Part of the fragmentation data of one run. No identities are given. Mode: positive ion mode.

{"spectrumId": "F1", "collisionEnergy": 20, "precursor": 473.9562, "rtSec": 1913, "masses": [473.959, 464.956], "heights": [100, 78]}

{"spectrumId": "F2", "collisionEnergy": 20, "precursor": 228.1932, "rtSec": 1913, "masses": [95.085, 81.070, 109.101, 83.085, 97.102], "heights": [100, 61, 54, 46, 38]}

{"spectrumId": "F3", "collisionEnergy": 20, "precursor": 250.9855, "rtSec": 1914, "masses": [223.976, 241.988, 196.965, 250.988], "heights": [100, 78, 68, 49]}

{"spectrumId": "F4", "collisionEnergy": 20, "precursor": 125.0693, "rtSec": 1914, "masses": [125.072], "heights": [100]}

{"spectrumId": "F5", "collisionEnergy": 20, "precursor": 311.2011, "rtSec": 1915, "masses": [91.054, 311.199, 149.025], "heights": [100, 46, 41]}

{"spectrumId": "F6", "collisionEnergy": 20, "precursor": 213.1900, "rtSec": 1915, "masses": [212.095], "heights": [100]}

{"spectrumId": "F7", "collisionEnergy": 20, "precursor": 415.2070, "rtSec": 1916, "masses": [119.086], "heights": [100]}

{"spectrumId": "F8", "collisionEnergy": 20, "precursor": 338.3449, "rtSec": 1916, "masses": [338.342, 90.055], "heights": [100, 66]}

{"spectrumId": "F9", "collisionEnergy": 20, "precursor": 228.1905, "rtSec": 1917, "masses": [95.085, 109.101, 83.086, 67.054, 81.070, 69.071], "heights": [100, 61, 42, 34, 31, 28]}

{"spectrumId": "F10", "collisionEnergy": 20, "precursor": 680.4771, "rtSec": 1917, "masses": [663.454, 664.458, 607.391, 665.462], "heights": [100, 52, 19, 11]}

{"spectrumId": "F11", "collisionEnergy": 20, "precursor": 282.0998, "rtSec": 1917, "masses": [282.098], "heights": [100]}

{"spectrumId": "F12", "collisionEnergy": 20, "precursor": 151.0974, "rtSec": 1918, "masses": [150.091], "heights": [100]}

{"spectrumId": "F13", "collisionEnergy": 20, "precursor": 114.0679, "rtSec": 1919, "masses": [114.067, 70.066], "heights": [100, 80]}

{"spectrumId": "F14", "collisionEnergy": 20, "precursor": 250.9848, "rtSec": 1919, "masses": [241.986, 223.976, 250.987, 196.965], "heights": [100, 99, 70, 58]}

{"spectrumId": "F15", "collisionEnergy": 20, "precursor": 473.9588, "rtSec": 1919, "masses": [473.956, 464.959], "heights": [100, 72]}

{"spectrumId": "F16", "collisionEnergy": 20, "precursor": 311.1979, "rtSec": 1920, "masses": [91.055, 311.202, 149.024], "heights": [100, 49, 30]}

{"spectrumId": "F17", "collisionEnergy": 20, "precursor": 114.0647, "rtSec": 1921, "masses": [70.065, 114.067], "heights": [100, 90]}

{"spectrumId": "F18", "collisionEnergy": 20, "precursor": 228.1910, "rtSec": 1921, "masses": [95.085, 81.070, 109.102, 83.087], "heights": [100, 66, 54, 44]}

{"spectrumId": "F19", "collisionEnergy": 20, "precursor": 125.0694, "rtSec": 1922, "masses": [125.071], "heights": [100]}

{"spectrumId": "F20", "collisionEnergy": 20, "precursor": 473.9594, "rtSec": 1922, "masses": [473.959, 464.959], "heights": [100, 74]}

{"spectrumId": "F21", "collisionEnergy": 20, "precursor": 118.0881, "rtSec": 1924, "masses": [72.082], "heights": [100]}

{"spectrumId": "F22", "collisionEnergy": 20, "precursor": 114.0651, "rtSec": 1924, "masses": [114.066, 70.066], "heights": [100, 58]}

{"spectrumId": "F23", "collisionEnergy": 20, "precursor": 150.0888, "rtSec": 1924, "masses": [150.090, 95.060], "heights": [100, 76]}

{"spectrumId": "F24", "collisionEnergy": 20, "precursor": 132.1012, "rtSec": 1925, "masses": [86.096], "heights": [100]}

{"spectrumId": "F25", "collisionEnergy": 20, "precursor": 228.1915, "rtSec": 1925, "masses": [95.086, 83.086, 109.101, 69.070, 81.070], "heights": [100, 63, 44, 38, 36]}

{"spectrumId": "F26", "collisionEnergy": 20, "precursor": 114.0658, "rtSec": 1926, "masses": [70.065, 114.067], "heights": [100, 86]}

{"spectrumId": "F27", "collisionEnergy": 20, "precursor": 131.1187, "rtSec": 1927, "masses": [86.097], "heights": [100]}

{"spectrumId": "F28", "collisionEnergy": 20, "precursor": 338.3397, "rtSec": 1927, "masses": [338.342, 90.055], "heights": [100, 83]}

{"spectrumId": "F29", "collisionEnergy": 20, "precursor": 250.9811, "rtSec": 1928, "masses": [223.977, 241.987, 196.966], "heights": [100, 90, 79]}

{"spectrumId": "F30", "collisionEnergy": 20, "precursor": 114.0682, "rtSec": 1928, "masses": [114.067, 70.065], "heights": [100, 71]}

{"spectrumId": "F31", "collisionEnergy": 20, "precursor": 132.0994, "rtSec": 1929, "masses": [86.096], "heights": [100]}

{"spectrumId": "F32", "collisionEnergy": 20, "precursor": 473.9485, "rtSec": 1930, "masses": [464.956], "heights": [100]}

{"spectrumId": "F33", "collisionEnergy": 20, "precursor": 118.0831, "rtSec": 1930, "masses": [72.081], "heights": [100]}

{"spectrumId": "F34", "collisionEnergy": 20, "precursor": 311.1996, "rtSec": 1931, "masses": [91.055, 223.112, 311.201, 149.024], "heights": [100, 33, 32, 31]}

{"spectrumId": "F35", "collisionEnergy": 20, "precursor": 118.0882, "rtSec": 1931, "masses": [72.081], "heights": [100]}

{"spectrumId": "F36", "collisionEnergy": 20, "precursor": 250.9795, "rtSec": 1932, "masses": [223.976, 241.987, 196.966], "heights": [100, 75, 69]}

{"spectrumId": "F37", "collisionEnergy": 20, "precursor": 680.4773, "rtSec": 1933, "masses": [663.451, 664.459, 607.392, 665.464], "heights": [100, 50, 22, 14]}

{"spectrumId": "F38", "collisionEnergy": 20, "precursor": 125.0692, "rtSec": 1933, "masses": [84.045, 125.071], "heights": [100, 90]}

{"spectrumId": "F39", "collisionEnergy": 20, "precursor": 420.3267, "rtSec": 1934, "masses": [171.138], "heights": [100]}

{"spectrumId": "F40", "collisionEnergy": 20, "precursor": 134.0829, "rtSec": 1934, "masses": [86.097], "heights": [100]}

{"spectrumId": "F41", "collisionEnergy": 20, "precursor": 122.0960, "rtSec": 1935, "masses": [122.096], "heights": [100]}

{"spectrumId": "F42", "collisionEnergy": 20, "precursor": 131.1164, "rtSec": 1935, "masses": [86.096], "heights": [100]}

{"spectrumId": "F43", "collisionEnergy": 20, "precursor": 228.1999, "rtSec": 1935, "masses": [95.086, 109.101, 81.070, 175.147, 83.085, 67.054], "heights": [100, 64, 57, 46, 42, 39]}

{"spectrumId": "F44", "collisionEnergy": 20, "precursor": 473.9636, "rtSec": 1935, "masses": [473.957, 464.954], "heights": [100, 90]}

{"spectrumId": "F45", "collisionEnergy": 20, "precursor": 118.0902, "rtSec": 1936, "masses": [72.080], "heights": [100]}

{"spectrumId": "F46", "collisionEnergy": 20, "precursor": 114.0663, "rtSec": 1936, "masses": [114.067, 70.065], "heights": [100, 97]}

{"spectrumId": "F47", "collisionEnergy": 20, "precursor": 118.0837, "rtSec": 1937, "masses": [72.081], "heights": [100]}

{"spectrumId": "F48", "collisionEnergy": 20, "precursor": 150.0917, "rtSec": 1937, "masses": [150.092], "heights": [100]}

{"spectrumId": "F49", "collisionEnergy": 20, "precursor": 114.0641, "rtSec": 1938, "masses": [70.065, 114.067], "heights": [100, 94]}

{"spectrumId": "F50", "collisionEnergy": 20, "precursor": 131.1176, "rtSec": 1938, "masses": [86.096], "heights": [100]}

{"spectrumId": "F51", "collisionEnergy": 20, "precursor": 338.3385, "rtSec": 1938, "masses": [338.343], "heights": [100]}

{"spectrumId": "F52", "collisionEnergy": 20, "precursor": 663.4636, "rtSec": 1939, "masses": [663.459], "heights": [100]}

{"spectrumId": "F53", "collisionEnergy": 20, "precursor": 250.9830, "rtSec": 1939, "masses": [241.988, 223.976, 196.966, 250.985], "heights": [100, 98, 51, 44]}

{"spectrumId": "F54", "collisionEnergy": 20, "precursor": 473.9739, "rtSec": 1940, "masses": [464.958], "heights": [100]}

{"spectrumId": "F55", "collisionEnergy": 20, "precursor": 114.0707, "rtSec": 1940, "masses": [114.067, 70.065], "heights": [100, 93]}

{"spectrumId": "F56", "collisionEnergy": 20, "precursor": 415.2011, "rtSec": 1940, "masses": [119.086], "heights": [100]}

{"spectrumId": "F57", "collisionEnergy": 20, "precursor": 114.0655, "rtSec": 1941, "masses": [114.066, 70.065], "heights": [100, 70]}

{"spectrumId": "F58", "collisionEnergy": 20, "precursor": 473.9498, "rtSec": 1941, "masses": [464.959], "heights": [100]}

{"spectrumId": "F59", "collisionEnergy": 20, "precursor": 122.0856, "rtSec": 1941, "masses": [122.097], "heights": [100]}

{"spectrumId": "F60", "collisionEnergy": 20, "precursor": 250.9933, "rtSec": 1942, "masses": [223.976, 241.989, 196.965], "heights": [100, 72, 47]}

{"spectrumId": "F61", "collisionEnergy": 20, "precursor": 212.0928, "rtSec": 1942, "masses": [212.095], "heights": [100]}

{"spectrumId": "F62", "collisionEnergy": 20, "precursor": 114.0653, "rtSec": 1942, "masses": [70.065, 114.066], "heights": [100, 74]}

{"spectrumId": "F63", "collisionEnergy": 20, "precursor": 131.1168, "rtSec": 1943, "masses": [86.096], "heights": [100]}

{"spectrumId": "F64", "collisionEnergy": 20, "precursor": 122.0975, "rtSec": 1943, "masses": [122.097], "heights": [100]}

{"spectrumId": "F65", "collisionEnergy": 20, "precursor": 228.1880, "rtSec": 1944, "masses": [95.086, 109.101, 81.070, 67.055, 83.085], "heights": [100, 50, 44, 40, 39]}

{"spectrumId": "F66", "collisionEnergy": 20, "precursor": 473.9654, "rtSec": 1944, "masses": [473.960, 464.960], "heights": [100, 82]}

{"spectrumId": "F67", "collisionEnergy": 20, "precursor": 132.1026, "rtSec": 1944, "masses": [86.096], "heights": [100]}

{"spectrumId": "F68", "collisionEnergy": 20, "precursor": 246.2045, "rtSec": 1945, "masses": [246.205], "heights": [100]}

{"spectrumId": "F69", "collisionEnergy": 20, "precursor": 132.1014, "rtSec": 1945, "masses": [86.097], "heights": [100]}

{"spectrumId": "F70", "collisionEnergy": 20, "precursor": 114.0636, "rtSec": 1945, "masses": [70.065, 114.066], "heights": [100, 80]}

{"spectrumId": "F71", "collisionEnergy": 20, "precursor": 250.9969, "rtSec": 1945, "masses": [223.976, 241.987, 196.966], "heights": [100, 81, 47]}

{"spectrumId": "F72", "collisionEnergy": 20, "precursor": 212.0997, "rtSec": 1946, "masses": [212.096], "heights": [100]}

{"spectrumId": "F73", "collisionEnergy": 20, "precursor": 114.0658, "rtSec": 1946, "masses": [114.067, 70.065], "heights": [100, 75]}

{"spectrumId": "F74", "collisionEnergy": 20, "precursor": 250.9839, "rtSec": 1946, "masses": [223.976, 241.988, 196.964, 250.987], "heights": [100, 80, 56, 46]}

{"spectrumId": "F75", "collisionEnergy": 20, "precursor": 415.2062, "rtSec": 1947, "masses": [119.085], "heights": [100]}

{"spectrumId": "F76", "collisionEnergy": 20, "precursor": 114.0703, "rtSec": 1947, "masses": [114.066, 70.065], "heights": [100, 83]}

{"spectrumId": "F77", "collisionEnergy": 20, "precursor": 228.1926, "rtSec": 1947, "masses": [95.086, 67.054, 83.086, 109.101, 81.070, 69.070], "heights": [100, 96, 69, 69, 65, 55]}

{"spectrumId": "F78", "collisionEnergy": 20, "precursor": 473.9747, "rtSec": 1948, "masses": [464.959], "heights": [100]}

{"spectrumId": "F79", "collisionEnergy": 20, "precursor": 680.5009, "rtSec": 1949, "masses": [663.455, 664.461, 607.389, 665.461, 608.396], "heights": [100, 58, 24, 16, 13]}

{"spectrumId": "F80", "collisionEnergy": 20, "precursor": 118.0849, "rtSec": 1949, "masses": [72.081], "heights": [100]}

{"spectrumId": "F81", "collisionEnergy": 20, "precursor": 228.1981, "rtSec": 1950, "masses": [95.085, 109.102, 81.069, 67.054], "heights": [100, 52, 50, 46]}

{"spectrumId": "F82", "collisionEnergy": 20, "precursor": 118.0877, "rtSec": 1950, "masses": [72.081, 70.065], "heights": [100, 30]}

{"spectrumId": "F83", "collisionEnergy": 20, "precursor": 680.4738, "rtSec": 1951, "masses": [663.453, 664.457, 607.395, 665.457], "heights": [100, 58, 24, 12]}

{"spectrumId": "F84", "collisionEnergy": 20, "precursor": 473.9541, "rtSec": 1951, "masses": [473.961], "heights": [100]}

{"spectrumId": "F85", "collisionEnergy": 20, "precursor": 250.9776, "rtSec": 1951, "masses": [241.987, 223.975, 196.966], "heights": [100, 85, 50]}

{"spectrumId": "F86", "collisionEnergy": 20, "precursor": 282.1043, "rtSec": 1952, "masses": [282.100], "heights": [100]}

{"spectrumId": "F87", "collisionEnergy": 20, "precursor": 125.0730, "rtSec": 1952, "masses": [125.071, 84.043], "heights": [100, 97]}

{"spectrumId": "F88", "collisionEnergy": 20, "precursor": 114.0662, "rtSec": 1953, "masses": [70.065, 114.067], "heights": [100, 92]}

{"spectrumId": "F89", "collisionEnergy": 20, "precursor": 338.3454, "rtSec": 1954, "masses": [90.055], "heights": [100]}

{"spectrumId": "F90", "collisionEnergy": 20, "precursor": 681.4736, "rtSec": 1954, "masses": [663.454, 664.458, 607.392, 608.397, 665.464], "heights": [100, 55, 20, 17, 12]}

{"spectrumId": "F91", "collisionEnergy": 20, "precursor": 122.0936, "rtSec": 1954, "masses": [122.097], "heights": [100]}

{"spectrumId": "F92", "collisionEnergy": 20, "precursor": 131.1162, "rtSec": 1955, "masses": [86.096], "heights": [100]}

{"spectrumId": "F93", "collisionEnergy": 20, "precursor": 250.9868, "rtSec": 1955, "masses": [241.986, 223.975, 196.966, 250.988], "heights": [100, 90, 44, 41]}

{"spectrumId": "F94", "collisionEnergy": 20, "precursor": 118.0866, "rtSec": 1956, "masses": [72.081], "heights": [100]}

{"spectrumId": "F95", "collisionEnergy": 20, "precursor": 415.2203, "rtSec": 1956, "masses": [119.085], "heights": [100]}

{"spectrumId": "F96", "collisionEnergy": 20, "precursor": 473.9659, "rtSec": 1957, "masses": [464.958], "heights": [100]}

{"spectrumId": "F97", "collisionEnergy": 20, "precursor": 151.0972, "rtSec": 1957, "masses": [150.091], "heights": [100]}

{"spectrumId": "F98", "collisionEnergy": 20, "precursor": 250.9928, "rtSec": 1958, "masses": [223.977, 241.986, 196.966], "heights": [100, 92, 59]}

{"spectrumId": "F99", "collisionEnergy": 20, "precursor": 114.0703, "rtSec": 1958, "masses": [114.067, 70.065], "heights": [100, 67]}

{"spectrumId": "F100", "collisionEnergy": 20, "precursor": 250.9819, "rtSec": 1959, "masses": [223.975, 241.987, 196.964], "heights": [100, 99, 59]}

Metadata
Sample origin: Homo sapiens
Instrument: Bruker Impact II QqTOF
Study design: Serum metabolomics of adults with NAFLD-related cirrhosis, grouped as compensated or decompensated at baseline. The study asks whether serum metabolic signatures support gut microbial signatures of hepatic decompensation.
Material: serum
Method: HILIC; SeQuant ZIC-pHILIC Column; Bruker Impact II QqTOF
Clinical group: decompensated NAFLD-related cirrhosis
Run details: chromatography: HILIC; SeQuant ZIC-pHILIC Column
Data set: Cirrhosis-related metabolomics study
Repository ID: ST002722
